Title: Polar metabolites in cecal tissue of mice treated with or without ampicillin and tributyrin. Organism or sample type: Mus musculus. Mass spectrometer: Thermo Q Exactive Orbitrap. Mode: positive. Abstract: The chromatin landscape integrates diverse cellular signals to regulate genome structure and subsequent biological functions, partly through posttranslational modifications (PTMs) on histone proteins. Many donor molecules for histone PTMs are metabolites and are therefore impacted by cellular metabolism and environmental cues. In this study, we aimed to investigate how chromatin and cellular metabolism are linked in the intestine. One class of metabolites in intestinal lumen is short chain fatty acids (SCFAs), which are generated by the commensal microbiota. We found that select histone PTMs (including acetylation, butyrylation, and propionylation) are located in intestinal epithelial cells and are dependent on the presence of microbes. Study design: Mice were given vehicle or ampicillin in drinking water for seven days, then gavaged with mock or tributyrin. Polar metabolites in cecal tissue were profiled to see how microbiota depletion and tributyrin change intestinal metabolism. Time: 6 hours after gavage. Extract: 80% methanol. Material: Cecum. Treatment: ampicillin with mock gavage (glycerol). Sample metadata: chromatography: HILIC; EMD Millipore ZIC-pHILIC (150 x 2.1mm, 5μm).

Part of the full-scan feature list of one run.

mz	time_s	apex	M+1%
742.636	123	1.2e6	43
653.282	123	1.2e6	-
653.441	123	1.0e6	-
684.202	123	7.4e5	63
633.507	123	7.1e5	37
758.221	123	6.9e5	65
678.331	123	6.5e5	45
812.655	123	6.3e5	73
704.583	123	6.2e5	52
654.332	125	7.2e7	37
548.301	125	9.4e6	37
675.676	125	4.6e6	48
714.605	125	3.5e6	49
636.556	125	3.2e6	33
662.571	125	3.2e6	52
610.541	125	3.0e6	45
634.540	125	2.9e6	43
538.519	125	2.0e6	31
520.509	125	1.9e6	31
674.462	125	1.8e6	42
458.420	125	1.8e6	39
638.572	125	1.8e6	41
628.553	125	1.3e6	61
647.460	125	1.1e6	47
713.608	125	9.9e5	-
668.546	125	9.7e5	-
680.582	125	8.9e5	-
666.530	125	8.6e5	53
617.514	125	8.5e5	40
660.554	125	8.1e5	-
652.552	125	7.7e5	44
612.557	125	7.6e5	-
615.499	125	7.6e5	46
551.503	125	7.2e5	37
669.548	125	7.2e5	43
608.524	125	6.9e5	40
660.579	125	6.7e5	-
447.170	125	6.6e5	-
738.618	125	6.5e5	57
586.541	125	6.3e5	56
338.342	126	1.5e7	25
226.180	126	3.1e6	15
244.191	126	1.8e6	12
104.070	126	7.6e5	-
768.538	127	5.8e6	47
686.573	127	5.7e6	42
751.511	127	2.1e6	54
450.379	127	1.8e6	29
546.400	127	1.7e6	37
590.426	127	1.7e6	36
502.374	127	1.5e6	32
634.453	127	1.5e6	44
678.479	127	1.4e6	42
685.577	127	1.3e6	-
458.347	127	1.2e6	41
658.542	127	9.1e5	44
468.390	127	8.5e5	39
512.416	127	7.9e5	32
556.441	127	6.6e5	43
652.499	127	6.5e5	-
618.414	127	6.4e5	-
393.286	128	4.1e7	22
376.259	128	7.2e6	23
355.284	128	2.4e6	21
352.321	128	1.7e6	25
422.348	128	1.5e6	21
336.326	128	1.3e6	22
330.246	128	7.6e5	17
387.310	128	6.4e5	21
593.276	128	3.2e6	43
770.501	128	1.5e6	50
858.599	128	1.3e6	41
791.576	128	1.3e6	-
864.645	128	1.1e6	43
822.635	128	1.1e6	-
780.586	128	8.3e5	-
854.569	128	7.8e5	-
856.584	128	7.7e5	-
628.183	128	6.8e5	-
415.211	130	3.1e7	27
432.238	130	1.8e7	26
119.085	130	3.2e6	10
390.321	130	3.2e6	24
373.295	130	2.1e6	21
281.138	130	1.7e6	18
331.284	130	8.1e5	21
348.311	130	7.3e5	19
834.599	130	1.6e7	55
836.614	130	8.8e6	53
794.604	130	6.8e6	56
832.584	130	5.9e6	57
792.589	130	4.6e6	-
767.577	130	3.2e6	-
774.542	130	2.6e6	52
776.557	130	2.3e6	47
818.604	130	1.9e6	51
820.619	130	1.3e6	53
846.441	130	9.6e5	59
453.167	130	9.5e5	25
765.561	130	8.8e5	-
816.588	130	6.4e5	59
831.571	132	1.8e6	-
790.537	132	1.3e6	57
387.193	133	7.3e5	20
750.542	134	7.0e6	47
748.527	134	4.9e6	49
793.592	134	2.2e6	-
767.540	134	1.8e6	-
778.573	134	1.3e6	-
862.631	134	1.2e6	58
860.615	134	1.2e6	-
806.568	135	3.0e7	50
768.588	135	6.5e6	47
766.573	135	6.1e6	-
770.604	135	4.9e6	41
838.630	135	4.9e6	52
804.553	135	2.1e6	55
792.552	135	2.0e6	58
796.583	135	1.8e6	-
764.557	135	1.7e6	-
794.566	135	1.2e6	67
782.568	137	1.0e8	50
786.599	137	1.0e8	47
784.583	137	8.2e7	46
810.599	137	6.6e7	50
808.583	137	3.4e7	52
780.553	137	1.6e7	48
724.527	137	6.5e6	43
768.552	137	5.3e6	48
742.574	137	4.9e6	55
752.557	137	4.4e6	48
766.536	137	3.8e6	-
830.568	137	3.7e6	-
722.510	137	2.4e6	34
764.521	137	2.3e6	50
772.619	137	2.3e6	47
740.522	137	2.2e6	61
778.537	137	1.1e6	44
822.599	137	9.6e5	-
798.597	137	8.8e5	46
760.583	139	1.4e8	42
756.553	139	2.2e7	46
744.589	139	8.3e6	47
772.584	139	5.3e6	49
726.541	139	2.5e6	-
747.608	139	2.4e6	27
770.566	139	2.2e6	-
774.597	139	2.1e6	41
797.587	139	1.0e6	-
740.556	139	8.1e5	-
800.614	139	6.4e5	-
239.128	140	1.1e6	14
758.568	141	2.3e8	47
732.553	141	3.0e7	-
746.567	141	5.1e6	46
742.537	141	2.8e6	57
718.573	141	1.7e6	-
780.586	141	6.6e5	-
705.525	141	6.2e5	-
163.075	142	6.5e5	11
730.537	142	7.6e6	50
744.553	142	7.1e6	50
754.537	142	2.2e6	48
700.527	142	1.2e6	48
771.571	142	1.1e6	-
716.557	142	9.9e5	45
733.556	144	1.3e7	43
746.604	144	4.8e6	-
716.522	144	2.1e6	43
728.557	144	1.7e6	38
718.537	144	1.7e6	-
704.522	144	1.2e6	-
727.546	144	8.7e5	-
228.196	146	8.4e6	14
163.133	146	2.2e6	9
123.080	146	1.3e6	8
90.091	146	1.2e6	-
702.541	146	1.5e6	-
730.571	146	6.5e5	-
652.411	146	6.5e5	-
214.180	147	1.9e6	13
97.065	147	6.9e5	6
706.537	148	2.7e6	41
735.571	148	2.2e6	-
564.358	148	1.4e6	30
719.540	148	6.7e5	74
200.164	149	7.4e5	11
608.385	150	8.7e5	-
836.543	151	2.4e6	51
627.534	151	2.2e6	43
520.332	151	2.1e6	29
599.503	151	1.0e6	42
601.519	151	6.4e5	52
193.143	153	2.1e6	10
216.196	153	1.4e6	14
165.112	153	8.5e5	7
476.306	153	2.8e6	31
812.544	153	1.9e6	48
838.556	153	1.1e6	40
603.534	153	1.1e6	36
676.454	153	8.5e5	40
625.519	153	6.8e5	47
840.573	153	6.6e5	-
432.280	155	6.5e5	21
811.664	155	2.8e6	49
678.470	155	1.6e6	45
575.503	155	1.5e6	44
789.547	155	9.1e5	-
852.559	155	8.2e5	52
388.254	156	1.4e6	17
172.133	156	9.7e5	10
813.682	157	1.6e6	52
636.423	157	9.0e5	35
809.647	157	7.2e5	-
650.438	159	4.0e6	42
790.559	159	2.7e6	45
729.590	159	2.4e6	42
788.545	159	1.8e6	-
757.620	159	7.5e5	-
344.228	160	1.8e6	15
732.605	160	9.5e5	-
283.175	162	1.9e6	13
703.574	162	4.0e7	45
701.558	162	4.6e6	41
622.408	162	8.6e5	-
300.202	164	6.0e6	13
272.131	164	4.8e6	14
276.139	164	2.7e6	11
186.112	164	1.0e6	10
731.605	164	2.1e6	-
441.202	164	1.5e6	27
675.543	164	1.3e6	41
689.558	164	1.0e6	37
594.376	164	6.8e5	41
100.076	165	1.1e6	6
239.149	167	5.3e7	11
256.175	167	3.1e7	11
192.159	167	2.5e7	10
452.373	167	4.1e6	28
454.389	167	3.4e6	30
450.358	167	1.5e6	42
721.584	167	1.1e6	46
598.431	167	6.4e5	39
426.358	169	7.2e6	24
424.342	169	5.1e6	26
428.374	169	3.2e6	27
173.128	169	8.5e5	-
230.248	169	7.3e5	-
448.342	169	7.2e6	26
446.326	169	2.0e6	31
580.433	169	1.1e6	-
464.283	169	7.1e5	-
195.123	171	1.4e8	9
212.149	171	1.7e7	9
400.342	171	1.3e7	26
114.091	171	8.7e6	5
372.311	171	3.6e6	21
133.086	171	3.1e6	7
398.326	171	2.1e6	24
200.145	171	1.3e6	12
177.112	171	1.1e6	-
396.311	171	6.8e5	25
496.339	171	2.6e8	26
524.371	171	1.4e8	29
520.339	171	3.5e7	28
522.355	171	3.0e7	28
502.292	171	2.0e7	27
526.293	171	7.9e6	20
544.339	171	6.6e6	36
478.293	171	6.1e6	28
453.343	171	5.7e6	25
510.355	171	5.4e6	33
500.277	171	3.4e6	27
568.340	171	2.3e6	34
464.313	171	2.2e6	29
530.324	171	2.0e6	35
480.344	171	1.8e6	28
546.356	171	1.7e6	33
462.267	171	1.6e6	28
528.310	171	1.5e6	26
542.324	171	1.2e6	24
552.402	171	1.1e6	27
550.386	171	9.9e5	36
538.386	171	9.8e5	37
508.376	171	9.6e5	34
550.278	171	8.4e5	32
548.371	171	8.1e5	30
151.096	172	4.0e7	6
168.123	172	1.0e7	7
89.060	172	4.5e6	4
130.086	172	1.9e6	7
350.117	172	1.9e6	-
244.191	172	1.3e6	14
236.095	172	1.2e6	11
370.295	172	1.1e6	29
344.279	172	7.6e5	24
226.180	172	6.7e5	15
480.308	173	1.2e7	26
533.325	173	1.0e7	30
482.324	173	8.9e6	26
454.292	173	5.4e6	17
480.278	173	5.4e6	35
516.299	173	4.2e6	30
466.329	173	3.6e6	30
494.324	173	3.5e6	28
498.288	173	3.4e6	26
482.360	173	3.1e6	25
563.265	173	3.0e6	38
468.308	173	2.6e6	23
438.298	173	2.5e6	39
442.353	173	1.3e6	35
440.314	173	1.3e6	-
540.366	173	1.3e6	34
444.368	173	1.1e6	33
719.569	173	1.1e6	-
440.337	173	1.1e6	31
512.335	173	1.1e6	-
518.322	173	9.8e5	30
452.277	173	9.0e5	27
504.308	173	7.9e5	-
468.345	173	7.6e5	-
510.392	173	7.6e5	-
478.329	173	7.3e5	-
260.186	174	1.7e6	13
198.053	174	1.3e6	5
181.026	174	1.2e6	-
239.139	174	1.2e6	16
202.180	174	7.4e5	11
556.297	175	1.3e6	26
526.313	175	1.0e6	27
608.464	175	8.2e5	38
171.113	180	1.8e6	8
104.070	181	3.1e6	5
212.095	181	2.6e6	7
134.081	181	7.2e5	6
194.084	183	6.9e5	8
167.093	216	1.7e6	8
271.060	216	7.8e5	16
153.066	246	1.1e6	-
276.138	246	7.0e5	10
272.131	248	1.2e6	14
627.534	248	2.7e6	44
104.107	250	1.5e6	5
86.096	250	1.1e6	-
599.503	250	1.0e6	45
625.518	250	7.8e5	42
255.065	257	1.2e6	17
601.519	257	7.0e5	-
144.982	259	1.3e6	4
603.534	259	9.6e5	44
852.558	261	6.9e5	49
837.546	263	1.1e6	71
836.542	267	2.0e6	-
575.503	267	1.4e6	-
812.542	268	1.6e6	51
568.340	285	6.9e5	32
598.431	285	6.5e5	34
400.342	286	2.8e6	25
202.180	286	9.3e5	12
424.342	286	7.9e5	28
331.205	286	7.7e5	18
524.371	287	4.4e7	29
544.339	287	2.3e6	35
453.343	287	1.6e6	26
546.355	287	6.7e5	30
236.095	288	2.9e6	9
240.102	288	1.6e6	6
372.311	288	1.3e6	26
496.339	289	1.3e8	27
520.339	289	1.6e7	29
522.355	289	1.1e7	30
510.355	289	2.3e6	26
480.344	289	8.1e5	22
518.322	289	6.6e5	47
123.055	290	3.4e7	7
350.117	290	3.9e6	16
244.191	290	1.9e6	14
218.085	290	1.7e6	9
69.045	290	1.2e6	-
226.180	290	1.1e6	15
222.092	290	1.1e6	7
502.292	290	1.5e7	30
480.308	290	1.0e7	27
526.292	290	5.5e6	30
478.292	290	4.9e6	24
500.276	290	2.9e6	30
466.329	290	2.9e6	29
438.298	290	2.3e6	33
494.324	290	2.2e6	25
482.360	290	1.8e6	22
468.308	290	1.7e6	27
530.324	290	1.5e6	23
464.313	290	1.5e6	30
481.400	290	1.4e6	27
528.310	290	1.1e6	25
442.353	290	7.9e5	27
440.336	290	7.0e5	31
444.368	290	6.6e5	18
153.066	292	9.3e6	8
241.203	292	6.7e6	32
